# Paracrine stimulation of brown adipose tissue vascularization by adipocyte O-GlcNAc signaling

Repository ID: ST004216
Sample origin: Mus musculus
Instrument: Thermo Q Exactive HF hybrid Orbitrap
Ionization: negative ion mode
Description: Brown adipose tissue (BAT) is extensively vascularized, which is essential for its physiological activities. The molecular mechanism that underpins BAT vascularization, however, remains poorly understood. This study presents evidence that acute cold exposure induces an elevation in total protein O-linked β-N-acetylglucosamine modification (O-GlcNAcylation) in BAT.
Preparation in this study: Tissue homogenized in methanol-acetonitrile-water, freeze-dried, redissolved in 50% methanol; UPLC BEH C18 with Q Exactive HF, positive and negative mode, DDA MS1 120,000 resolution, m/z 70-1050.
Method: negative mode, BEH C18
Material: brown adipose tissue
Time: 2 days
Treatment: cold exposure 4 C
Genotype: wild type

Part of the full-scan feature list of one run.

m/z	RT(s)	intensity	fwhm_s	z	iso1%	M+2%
75.009	210	9.8e4	16	-	-	-
226.966	210	1.4e4	31	-	-	-
112.986	210	1.4e5	8	-	-	-
133.106	210	3.1e4	267	-	-	-
229.156	211	7.0e4	3	1	11	-
1042.225	211	2.6e4	3	1	41	13
216.124	211	5.6e4	7	-	-	-
728.155	211	1.8e4	7	1	29	-
161.046	212	8.7e4	5	-	-	-
101.024	212	9.2e4	6	-	-	-
137.072	212	1.6e4	3	-	-	-
284.161	212	4.8e4	6	1	13	-
355.199	213	1.9e4	3	1	16	-
735.154	214	5.3e4	3	1	30	-
243.124	214	1.6e4	5	-	-	-
201.113	214	6.6e4	5	1	10	-
357.079	214	2.9e4	5	2	26	-
167.083	214	2.6e4	3	-	-	-
183.005	214	1.5e4	5	-	-	-
147.030	215	1.5e4	61	-	-	-
247.021	215	1.4e4	5	-	-	-
376.151	215	1.4e4	7	1	36	-
149.077	215	1.4e4	6	-	-	-
103.040	215	7.7e4	8	-	-	-
399.100	215	5.3e4	5	-	-	-
227.140	215	4.0e4	15	-	-	-
772.182	215	2.7e4	6	1	33	-
148.071	215	1.5e4	4	-	-	-
191.020	216	1.6e5	7	-	-	-
290.034	216	6.1e4	5	1	12	-
87.009	216	3.8e4	16	-	-	-
309.058	216	3.0e4	3	1	13	9
562.131	216	2.8e4	4	1	19	-
803.126	216	1.5e4	6	-	-	-
87.130	216	1.4e5	6	-	-	-
75.009	216	1.0e5	17	-	-	-
79.243	216	5.9e4	3	-	-	-
112.937	216	5.7e4	6	-	-	-
196.040	216	3.4e4	6	-	-	-
87.242	216	2.2e4	5	-	-	-
111.009	216	2.1e4	8	-	-	-
414.272	216	1.6e4	3	-	-	-
178.295	216	1.5e4	3	-	-	-
101.024	218	1.0e5	5	-	-	-
103.040	218	7.8e4	13	1	6	-
822.109	218	1.7e4	7	1	39	-
782.138	218	1.4e4	6	-	-	-
161.046	219	9.8e4	3	-	-	-
124.040	219	7.2e4	32	-	-	-
228.034	219	6.2e4	5	1	9	-
868.107	219	4.5e4	7	-	-	-
184.044	219	2.6e4	5	1	12	-
193.051	219	2.2e4	5	-	-	-
181.072	219	1.5e4	61	-	-	-
790.162	219	1.5e4	7	1	33	-
261.128	219	1.3e4	3	-	-	-
806.135	219	1.4e5	7	1	30	7
443.126	219	4.4e4	3	1	19	-
890.088	219	1.4e4	7	-	-	-
852.129	219	1.4e4	7	1	48	-
260.060	219	1.3e4	4	-	-	-
126.905	220	6.3e4	10	-	-	-
225.967	220	1.4e4	5	-	-	-
161.046	220	9.8e4	3	-	-	-
179.056	220	1.5e4	21	-	-	-
215.112	221	6.0e4	5	-	-	-
143.916	221	4.0e4	43	-	-	-
206.082	221	6.9e4	4	1	12	-
99.926	221	2.7e4	11	-	-	-
112.986	222	1.4e5	3	-	-	-
201.113	222	7.6e4	4	1	10	-
471.257	222	2.4e4	3	1	22	-
126.905	223	5.1e4	3	-	-	-
183.030	223	4.7e4	7	1	9	-
145.051	223	1.7e4	6	-	-	-
219.143	224	2.1e4	3	-	-	-
184.098	224	1.9e4	5	-	-	-
112.986	224	1.6e5	4	-	-	-
101.024	224	9.6e4	6	-	-	-
161.046	225	9.0e4	4	-	-	-
216.124	225	8.4e4	4	1	9	-
336.187	225	1.8e4	3	-	-	-
259.036	226	1.4e4	3	-	-	-
202.108	226	1.2e5	3	1	10	-
89.007	226	2.5e4	2	-	-	-
179.056	226	1.6e4	8	-	-	-
228.034	227	1.9e4	4	-	-	-
216.070	228	1.4e5	4	1	9	4
184.044	228	5.3e4	4	1	9	-
332.162	228	2.0e4	3	1	17	-
293.150	228	1.4e4	3	-	-	-
145.051	228	1.8e4	9	-	-	-
112.986	229	1.7e5	5	-	-	-
101.024	229	9.1e4	3	-	-	-
129.976	229	6.8e4	10	-	-	-
126.905	229	5.8e4	5	-	-	-
281.107	229	3.8e4	92	-	-	-
99.926	229	2.8e4	7	-	-	-
119.947	230	7.4e4	11	-	-	-
191.946	230	5.5e4	25	-	-	-
103.040	230	7.0e4	8	-	-	-
130.992	231	8.2e4	19	-	-	-
243.124	231	1.9e4	4	-	-	-
102.957	232	3.2e4	18	-	-	-
112.986	233	1.6e5	2	-	-	-
261.128	233	2.0e4	3	1	12	-
278.070	233	1.5e4	4	-	-	-
335.168	233	3.2e4	3	1	13	-
458.262	234	3.7e4	3	1	20	-
262.039	234	7.5e4	4	1	12	6
455.097	235	1.4e5	4	1	17	-
260.060	236	1.1e5	4	1	11	4
786.197	236	2.1e4	4	1	37	-
216.070	236	1.7e4	4	-	-	-
112.986	236	1.7e5	3	-	-	-
121.030	236	1.5e5	4	-	-	-
340.118	236	1.3e5	3	1	11	4
277.123	236	1.0e5	3	1	9	5
313.099	236	5.8e4	3	1	10	31
159.103	237	1.8e4	6	-	-	-
437.087	237	6.8e4	4	1	16	-
121.030	238	2.1e5	4	1	7	-
75.009	238	9.9e4	9	-	-	-
330.203	238	2.3e4	3	-	-	-
800.148	238	1.9e4	3	1	37	-
175.959	238	1.7e4	61	-	-	-
172.098	238	1.2e5	5	-	-	-
161.046	239	9.0e4	6	-	-	-
112.986	239	1.8e5	4	-	-	-
103.040	239	6.8e4	3	-	-	-
126.905	239	5.3e4	2	-	-	-
119.947	240	7.7e4	9	-	-	-
145.087	240	6.9e4	4	1	9	-
87.009	240	3.8e4	7	-	-	-
218.082	240	1.4e4	4	-	-	-
164.072	240	5.3e4	360	-	-	-
161.046	241	9.3e4	2	-	-	-
103.040	242	6.9e4	4	-	-	-
357.157	242	1.4e4	2	-	-	-
99.926	242	3.4e4	9	-	-	-
182.046	242	2.7e4	4	-	-	-
222.052	242	1.8e4	3	-	-	-
327.135	243	1.8e4	3	1	20	-
161.046	244	9.6e4	2	-	-	-
236.093	244	8.0e4	4	1	14	-
129.976	244	7.8e4	3	-	-	-
187.007	244	4.0e4	3	-	-	-
304.914	244	3.1e4	127	-	-	-
733.347	244	2.0e4	2	2	73	-
175.959	244	1.7e4	152	-	-	-
157.087	245	3.1e4	13	1	12	-
213.113	245	2.5e4	5	1	12	-
161.046	246	9.1e4	3	-	-	-
130.992	246	7.9e4	21	-	-	-
318.146	246	5.8e4	4	1	16	-
263.140	246	3.1e4	3	1	19	-
177.072	246	2.6e4	3	-	-	-
101.024	246	9.7e4	6	-	-	-
75.009	246	9.4e4	19	-	-	-
257.075	247	2.3e4	4	-	-	-
240.085	247	1.8e4	4	-	-	-
145.051	247	1.6e4	3	-	-	-
143.916	247	4.7e4	176	-	-	-
207.051	247	3.5e4	216	-	-	-
96.970	247	3.4e4	135	-	-	-
119.947	248	8.3e4	8	-	-	-
88.040	248	3.3e4	9	-	-	-
161.046	249	9.7e4	9	-	-	-
99.926	249	3.0e4	11	-	-	-
480.624	250	2.0e4	3	2	41	-
145.051	250	1.7e4	2	-	-	-
87.009	250	3.7e4	16	-	-	-
129.976	251	8.6e4	7	-	-	-
102.957	251	3.9e4	15	-	-	-
297.957	251	3.0e4	4	-	-	-
179.056	251	1.8e4	5	-	-	-
208.936	252	1.5e4	173	-	-	-
206.082	252	1.4e4	4	-	-	-
124.040	253	6.9e4	28	-	-	-
145.051	253	1.8e4	7	-	-	-
226.108	253	1.8e4	4	-	-	-
342.088	255	2.2e5	3	1	12	4
101.024	255	9.6e4	6	-	-	-
228.124	255	3.5e4	3	-	-	-
296.082	255	3.0e4	3	-	-	-
359.078	255	2.3e4	3	-	-	-
179.056	255	1.8e4	14	-	-	-
134.047	255	7.7e4	3	1	7	-
103.040	255	7.1e4	16	1	7	-
146.961	255	5.9e4	29	-	-	-
200.129	255	5.0e4	3	1	13	-
332.059	255	4.5e4	3	1	12	34
102.957	255	3.7e4	4	-	-	-
99.009	255	1.5e4	5	-	-	-
158.979	256	1.1e5	105	-	-	-
371.230	256	2.1e4	3	-	-	-
784.153	256	2.5e4	3	1	29	-
431.233	256	1.5e4	2	-	-	-
161.046	257	8.8e4	3	-	-	-
288.936	258	2.7e4	121	-	-	-
